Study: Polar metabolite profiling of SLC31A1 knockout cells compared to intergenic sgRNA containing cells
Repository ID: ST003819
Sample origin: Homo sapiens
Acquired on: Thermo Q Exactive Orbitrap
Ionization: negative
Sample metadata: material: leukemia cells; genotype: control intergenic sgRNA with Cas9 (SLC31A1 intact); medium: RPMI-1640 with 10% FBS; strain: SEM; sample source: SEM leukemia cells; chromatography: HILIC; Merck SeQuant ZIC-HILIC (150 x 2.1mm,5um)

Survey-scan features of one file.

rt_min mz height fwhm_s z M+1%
11.72 153.946 2.3e5 19 - -
11.72 126.020 1.1e5 36 - -
11.72 123.994 9.1e4 15 - -
11.74 121.029 5.4e5 29 - -
11.74 197.912 4.3e5 32 - -
11.74 227.020 3.3e5 13 - -
11.74 641.005 1.5e5 13 - -
11.74 156.030 1.3e5 21 - -
11.74 157.051 9.6e4 28 - -
11.76 291.036 8.4e5 15 1 13
11.76 172.958 6.3e5 33 - -
11.76 426.981 1.7e5 11 - -
11.76 230.030 1.4e5 9 - -
11.76 349.004 1.1e5 13 - -
11.78 140.983 4.0e5 5 - -
11.78 303.036 2.1e5 20 - -
11.78 261.966 1.9e5 16 - -
11.78 451.073 1.6e5 8 - -
11.78 316.981 1.4e5 29 - -
11.78 394.992 1.4e5 15 - -
11.78 365.073 1.2e5 22 - -
11.78 109.029 1.1e5 11 - -
11.78 290.052 1.0e5 13 - -
11.78 153.019 9.7e4 16 - -
11.80 194.906 4.4e5 15 - -
11.80 116.928 2.6e5 29 - -
11.80 259.046 2.2e5 11 - -
11.80 209.022 1.9e5 6 - -
11.80 405.068 1.3e5 20 - -
11.80 189.040 1.3e5 27 - -
11.80 127.040 9.8e4 29 - -
11.82 305.051 1.3e6 11 1 12
11.82 151.994 6.9e5 76 - -
11.82 221.030 6.8e5 12 - -
11.82 198.063 3.8e5 11 - -
11.82 343.031 2.7e5 15 - -
11.82 265.056 2.2e5 12 - -
11.82 333.046 2.0e5 35 - -
11.82 790.942 2.0e5 29 1 44
11.82 170.010 1.9e5 9 - -
